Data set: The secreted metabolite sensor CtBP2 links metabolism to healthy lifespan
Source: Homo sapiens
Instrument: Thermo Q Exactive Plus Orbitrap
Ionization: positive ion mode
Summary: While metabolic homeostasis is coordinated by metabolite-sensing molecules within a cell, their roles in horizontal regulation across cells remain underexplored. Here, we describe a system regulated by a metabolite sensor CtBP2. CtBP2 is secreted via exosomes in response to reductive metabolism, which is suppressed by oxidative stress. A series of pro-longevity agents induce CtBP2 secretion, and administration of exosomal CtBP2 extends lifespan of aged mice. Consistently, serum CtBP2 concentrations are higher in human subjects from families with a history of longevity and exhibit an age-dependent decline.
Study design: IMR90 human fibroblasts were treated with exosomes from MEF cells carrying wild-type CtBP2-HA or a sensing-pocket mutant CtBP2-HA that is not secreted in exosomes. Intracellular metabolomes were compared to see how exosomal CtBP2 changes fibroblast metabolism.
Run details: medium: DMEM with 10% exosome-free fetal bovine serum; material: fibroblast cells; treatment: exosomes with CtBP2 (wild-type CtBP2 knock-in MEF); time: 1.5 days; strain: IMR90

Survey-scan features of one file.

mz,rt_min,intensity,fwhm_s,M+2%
104.963,13.22,1.5e4,2,-
152.969,13.22,1.5e4,5,-
99.044,13.22,1.3e4,42,-
69.112,13.24,1.5e4,29,-
113.060,13.24,1.2e4,3,-
69.113,13.28,5.1e4,29,-
113.059,13.28,1.2e4,2,-
168.979,13.38,6.6e4,29,-
132.958,13.38,3.4e4,5,-
152.969,13.38,1.6e4,3,-
148.973,13.38,1.5e4,5,-
118.086,13.39,1.1e5,4,-
73.065,13.42,4.8e4,13,-
141.091,13.42,1.5e4,16,-
118.086,13.46,1.1e5,2,-
169.086,13.47,1.1e4,8,-
118.086,13.50,1.2e5,3,-
69.113,13.50,5.2e4,7,-
201.102,13.51,1.2e4,344,-
118.086,13.53,1.2e5,12,-
65.060,13.54,1.1e5,3,-
141.091,13.54,1.4e4,4,-
113.060,13.57,1.4e4,2,-
132.958,13.59,3.1e4,10,-
644.010,13.59,1.5e4,86,-
69.113,13.60,5.0e4,3,-
113.060,13.61,1.4e4,4,-
169.086,13.61,1.2e4,5,-
99.044,13.61,1.1e4,24,-
141.091,13.62,1.4e4,5,-
88.112,13.63,3.4e4,364,-
113.060,13.66,1.2e4,3,-
166.986,13.68,1.3e4,18,-
87.080,13.72,3.5e4,3,-
141.091,13.73,1.4e4,8,-
113.060,13.74,1.3e4,4,-
169.086,13.75,1.1e4,6,-
132.958,13.76,2.5e4,8,-
623.032,13.78,1.3e5,342,-
69.113,13.78,5.2e4,32,-
65.060,13.79,1.2e5,31,-
113.060,13.80,1.3e4,6,-
77.023,13.82,1.8e4,421,-
215.128,13.85,2.1e4,342,-
141.091,13.85,1.4e4,4,-
99.044,13.88,1.1e4,11,-
489.997,13.92,1.3e4,9,-
118.086,13.93,1.3e5,9,-
92.016,13.94,4.1e4,4,-
731.048,13.95,1.9e4,8,-
219.047,13.96,8.8e4,6,10
111.026,13.96,2.3e4,8,-
149.002,13.97,1.1e4,94,-
249.155,13.98,1.7e4,12,-
328.066,13.98,1.4e4,6,16
118.086,13.99,1.3e5,5,-
141.091,14.01,1.4e4,10,-
87.080,14.03,3.8e4,24,-
132.958,14.05,2.9e4,17,-
118.086,14.07,1.2e5,4,-
167.013,14.10,3.3e4,36,-
118.086,14.12,1.2e5,5,-
126.022,14.12,1.9e4,83,-
141.091,14.12,1.4e4,4,-
99.044,14.12,1.2e4,20,-
69.112,14.13,1.3e4,8,-
113.060,14.13,1.2e4,6,-
166.986,14.14,1.1e4,23,-
69.113,14.18,4.9e4,5,-
118.086,14.19,1.2e5,3,-
113.060,14.20,1.4e4,4,-
141.091,14.22,1.5e4,11,-
65.060,14.24,1.2e5,17,-
69.113,14.24,5.2e4,11,-
73.065,14.24,4.9e4,47,-
148.060,14.24,1.1e4,27,-
132.958,14.25,3.1e4,3,-
137.029,14.25,1.7e4,39,-
122.974,14.25,1.5e4,5,-
166.986,14.25,1.4e4,30,-
163.976,14.25,1.2e4,37,-
111.011,14.26,1.6e4,341,-
69.112,14.26,1.3e4,2,-
118.086,14.28,1.2e5,7,-
87.080,14.29,3.7e4,17,-
132.958,14.31,2.4e4,3,-
152.969,14.32,1.1e4,8,-
132.958,14.35,4.9e4,2,-
115.075,14.37,1.5e4,342,-
118.086,14.38,1.2e5,4,-
141.091,14.39,1.4e4,5,-
99.044,14.39,1.2e4,8,-
136.953,14.41,2.3e4,12,-
170.979,14.41,2.3e4,13,-
84.960,14.42,3.9e4,348,-
118.086,14.43,1.2e5,6,-
69.113,14.45,5.2e4,20,-
132.958,14.46,2.3e4,4,-
113.060,14.50,1.4e4,20,-
137.029,14.52,3.1e4,6,10
132.958,14.52,2.6e4,4,-
132.958,14.57,3.1e4,5,-
87.080,14.59,3.8e4,17,-
65.060,14.60,1.3e5,30,-
118.086,14.61,1.2e5,11,-
170.979,14.63,1.6e4,9,-
213.026,14.64,1.4e4,9,-
425.044,14.64,1.3e4,9,-
113.060,14.66,1.3e4,7,-
168.979,14.69,6.0e4,17,-
113.060,14.70,1.3e4,4,-
87.080,14.73,3.5e4,7,-
157.086,14.74,1.4e4,119,-
99.044,14.74,1.1e4,7,-
170.979,14.75,1.3e4,5,-
132.958,14.76,2.4e4,5,-
118.086,14.77,1.2e5,6,-
69.113,14.77,5.1e4,7,-
113.060,14.77,1.2e4,3,-
69.113,14.82,5.4e4,15,-
113.060,14.83,1.2e4,4,-
164.984,14.86,4.6e4,9,-
170.979,14.86,2.3e4,10,-
196.974,14.86,1.5e4,37,-
148.973,14.86,1.3e4,11,-
137.029,14.87,1.5e4,8,-
132.958,14.88,2.4e4,4,-
180.979,14.88,1.6e4,10,-
164.948,14.88,1.4e4,4,-
99.044,14.88,1.2e4,10,-
168.979,14.88,7.0e4,11,-
182.995,14.88,2.0e4,5,-
167.013,14.90,3.4e4,27,-
141.091,14.90,1.6e4,33,-
113.060,14.91,1.2e4,5,-
132.958,14.94,2.2e4,3,-
65.060,14.95,1.2e5,5,-
87.080,15.00,3.7e4,17,-
624.033,15.00,2.0e4,336,-
118.086,15.01,1.2e5,15,-
113.060,15.01,1.2e4,6,-
132.958,15.02,2.0e4,7,-
141.091,15.03,1.6e4,29,-
99.044,15.04,1.1e4,7,-
427.153,15.05,1.5e4,24,-
65.060,15.06,1.2e5,11,-
113.060,15.12,1.3e4,5,-
99.044,15.14,1.2e4,6,-
87.080,15.17,3.9e4,14,-
113.060,15.17,1.3e4,3,-
69.113,15.20,5.3e4,22,-
69.112,15.20,1.5e4,7,-
391.283,15.20,2.7e4,343,-
113.060,15.21,1.5e4,4,-
168.979,15.25,7.9e4,3,27
181.987,15.25,5.4e4,57,-
164.984,15.25,4.5e4,2,-
167.013,15.25,3.2e4,24,-
132.958,15.25,2.9e4,7,-
136.953,15.25,2.3e4,3,-
182.995,15.25,2.0e4,3,-
184.995,15.25,1.6e4,2,-
137.029,15.25,1.5e4,16,-
182.958,15.25,1.4e4,3,-
196.974,15.25,1.4e4,5,-
166.986,15.25,1.3e4,59,-
162.969,15.25,1.2e4,5,-
164.948,15.25,1.2e4,4,-
132.958,15.29,1.4e4,3,-
69.113,15.30,5.1e4,8,-
69.112,15.31,1.5e4,7,-
73.065,15.33,4.8e4,85,-
113.060,15.34,1.2e4,5,-
132.958,15.35,1.5e4,5,-
118.086,15.37,1.2e5,8,-
99.044,15.37,1.3e4,58,-
69.113,15.43,5.0e4,3,-
644.010,15.43,1.6e4,113,-
269.088,15.47,7.4e4,8,-
87.080,15.47,3.8e4,9,-
141.091,15.47,1.4e4,4,-
137.046,15.48,1.6e4,8,-
153.041,15.50,2.4e4,8,-
169.086,15.51,1.1e4,7,-
87.080,15.52,3.5e4,3,-
137.029,15.52,1.8e4,17,-
667.086,15.53,2.9e4,206,-
69.113,15.58,5.1e4,9,-
136.953,15.58,2.3e4,2,-
122.974,15.58,1.7e4,6,-
152.969,15.58,1.5e4,8,-
90.948,15.58,1.3e4,5,-
164.984,15.58,2.8e4,6,-
118.086,15.59,1.2e5,5,-
141.091,15.59,1.6e4,26,-
113.060,15.63,1.4e4,11,-
119.019,15.64,1.6e4,4,16
169.086,15.64,1.1e4,3,-
69.112,15.66,1.4e4,17,-
113.060,15.68,1.2e4,3,-
132.958,15.73,4.4e4,2,-
164.984,15.73,4.1e4,23,-
104.963,15.73,1.4e4,2,-
162.968,15.73,1.3e4,3,-
113.059,15.74,1.2e4,5,-
151.045,15.77,1.1e4,4,-
283.045,15.79,4.1e4,7,-
424.064,15.79,1.3e4,8,-
113.059,15.79,1.3e4,3,-
118.086,15.81,1.3e5,3,-
87.044,15.85,1.2e4,165,-
118.086,15.86,1.2e5,2,-
69.113,15.86,4.5e4,6,-
184.995,15.88,1.4e4,10,-
325.092,15.90,1.3e4,4,-
118.086,15.91,1.3e5,4,-
170.979,15.91,1.9e4,15,-
249.155,15.94,1.9e4,5,-
498.208,15.95,1.3e4,4,-
118.086,15.96,1.1e5,2,-
576.660,15.97,2.3e4,3,-
301.152,15.97,1.5e4,15,-
141.091,15.97,1.2e4,3,-
132.958,16.01,2.4e4,8,-
522.173,16.01,1.4e4,8,-
484.217,16.02,3.3e4,12,-
149.002,16.02,1.3e4,93,-
302.008,16.03,1.4e4,11,-
184.069,16.03,1.2e5,7,-
184.068,16.03,9.3e4,7,-
339.107,16.03,6.6e4,6,-
184.044,16.03,4.2e4,4,-
184.101,16.03,4.0e4,4,-
184.066,16.03,2.5e4,4,-
302.565,16.04,4.3e4,9,-
394.098,16.04,3.8e4,8,10
153.523,16.04,2.5e4,11,-
178.566,16.04,1.6e4,4,-
611.226,16.04,1.3e4,5,-
189.839,16.05,1.6e4,3,-
242.051,16.05,1.2e4,7,-
228.060,16.05,1.2e4,5,-
186.077,16.06,1.2e5,9,-
185.070,16.06,5.0e4,9,-
550.707,16.06,2.7e4,8,-
389.120,16.07,3.0e4,9,-
458.672,16.07,2.9e4,7,-
178.565,16.07,1.5e4,2,-
86.096,16.07,1.3e4,5,-
733.270,16.08,5.0e4,9,4
641.738,16.08,3.4e4,7,-
87.080,16.09,4.1e4,51,-
220.038,16.09,3.7e4,9,-
367.151,16.09,1.9e4,7,-
212.052,16.09,1.7e4,7,-
368.136,16.09,1.4e4,4,-
303.067,16.09,1.2e4,7,-
206.055,16.10,1.2e5,11,-
222.029,16.10,7.0e4,8,7
211.032,16.10,3.5e4,10,-
283.997,16.10,3.1e4,10,-
132.958,16.10,3.0e4,8,-
286.597,16.10,2.1e4,8,-
485.631,16.10,1.6e4,9,-
98.984,16.10,1.4e4,7,-
672.249,16.10,1.4e4,7,-
469.662,16.10,1.4e4,6,-
183.992,16.10,1.3e4,7,-
184.082,16.10,1.3e4,7,-
405.095,16.10,1.3e4,4,-
203.046,16.10,1.2e4,7,-
577.163,16.10,1.2e4,13,-
125.000,16.10,1.2e4,9,-
184.045,16.10,3.4e4,3,-
184.102,16.10,3.2e4,5,-
294.579,16.10,1.7e4,7,-
367.152,16.10,1.3e4,8,-
184.104,16.11,1.3e4,4,-
138.529,16.12,2.4e4,12,-
184.081,16.13,2.2e4,9,-
184.063,16.13,1.9e4,2,-
507.124,16.13,1.5e4,11,-
152.969,16.13,1.3e4,19,-
73.065,16.15,4.6e4,43,-
118.086,16.16,1.0e5,12,-
576.660,16.16,1.2e4,5,-
498.208,16.17,1.5e4,4,-
353.123,16.18,3.5e4,4,-
141.091,16.18,1.2e4,5,-
170.057,16.19,5.1e4,8,-
315.142,16.19,3.4e4,3,-
249.155,16.19,1.8e4,5,-
335.063,16.19,1.2e4,9,-
272.079,16.20,1.1e4,8,-
169.086,16.22,1.1e4,25,-
148.060,16.23,1.3e5,2,7
120.065,16.23,7.2e4,2,-
116.070,16.23,4.6e4,2,-
130.050,16.23,2.9e4,3,-
182.081,16.23,1.8e4,2,-
137.029,16.23,1.5e4,23,-
141.091,16.24,1.6e4,6,-
118.086,16.25,1.2e5,5,-
182.081,16.31,1.8e4,2,-
118.086,16.33,1.3e5,7,-
141.091,16.33,1.5e4,3,-
113.060,16.35,1.3e4,8,-
169.086,16.36,1.3e4,8,-
132.958,16.39,2.6e4,9,-
141.091,16.39,1.4e4,5,-
132.958,16.48,2.7e4,8,-
166.986,16.49,1.2e4,18,-
69.112,16.50,1.3e4,26,-
118.086,16.51,1.3e5,4,-
69.113,16.51,5.2e4,28,-
113.060,16.51,1.3e4,7,-
137.029,16.51,1.2e4,5,-
88.112,16.52,3.3e4,165,-
167.013,16.53,3.3e4,115,-
157.086,16.54,1.3e4,56,-
118.086,16.55,1.2e5,2,-
667.086,16.55,2.5e4,38,-
141.091,16.57,1.5e4,13,-
623.032,16.60,1.2e5,49,-
168.979,16.61,4.9e4,42,-
170.979,16.61,1.6e4,44,-
180.979,16.61,1.5e4,42,-
84.960,16.62,3.1e4,52,-
169.086,16.62,1.1e4,2,-
137.029,16.63,1.4e4,5,-
132.958,16.65,3.0e4,4,-
644.010,16.65,1.4e4,36,-
122.974,16.65,1.3e4,15,-
164.948,16.65,1.3e4,6,-
162.969,16.65,1.2e4,16,-
65.060,16.66,1.2e5,3,-
113.059,16.66,1.2e4,5,-
111.011,16.67,1.5e4,57,-
87.080,16.68,3.7e4,32,-
132.958,16.69,2.0e4,2,-
169.086,16.70,1.2e4,7,-
69.113,16.71,4.6e4,7,-
141.091,16.71,1.4e4,11,-
118.086,16.74,1.2e5,13,-
73.065,16.75,4.7e4,23,-
137.029,16.75,1.7e4,26,-
659.984,16.76,5.6e4,8,7
132.958,16.77,2.4e4,7,-
61.040,16.79,8.6e4,10,-
169.086,16.80,1.2e4,5,-
152.969,16.86,1.4e4,5,-
118.086,16.87,1.2e5,3,-
164.984,16.91,4.0e4,3,-
359.520,16.91,2.9e4,13,-
182.995,16.91,1.4e4,3,-
184.995,16.91,1.3e4,3,-
343.552,16.91,1.2e4,13,-
664.617,16.93,1.3e4,11,-
118.086,16.95,1.3e5,5,-
123.055,16.95,1.3e4,4,-
489.114,16.97,2.1e4,14,-
245.060,16.99,2.9e4,12,-
123.055,16.99,1.3e4,2,-
118.086,17.01,1.2e5,2,-
224.037,17.02,1.9e4,10,-
216.057,17.03,1.4e4,3,-
259.107,17.03,1.2e4,3,-
124.016,17.03,1.2e4,13,-
389.178,17.04,3.8e4,18,-
249.155,17.04,1.3e4,10,-
447.067,17.05,7.1e4,14,-
324.058,17.05,1.2e4,14,-
216.057,17.06,1.9e4,6,-
238.045,17.07,1.6e4,11,-
104.107,17.07,1.1e4,3,-
258.102,17.08,5.2e4,6,-
198.052,17.08,2.8e4,5,-
258.061,17.08,1.7e4,5,-
258.156,17.08,1.5e4,3,-
258.099,17.09,1.8e4,11,-
73.065,17.10,5.5e4,37,-
172.531,17.10,1.6e4,3,-
296.065,17.11,2.5e4,13,14
198.052,17.12,2.7e4,6,-
646.281,17.12,1.8e4,12,-
104.107,17.12,1.4e4,7,-
431.118,17.12,1.1e5,8,-
280.091,17.12,9.0e4,12,-
772.313,17.12,3.0e4,8,-
537.194,17.12,3.0e4,11,-
259.107,17.12,2.4e4,12,-
730.268,17.12,1.9e4,7,-
174.529,17.12,1.8e4,11,-
688.220,17.12,1.3e4,7,-
124.999,17.12,1.3e4,10,-
879.170,17.12,1.2e4,8,-
277.083,17.12,1.1e4,9,-
172.531,17.12,1.1e4,2,-
118.086,17.13,1.0e5,5,-
181.536,17.13,3.1e4,8,-
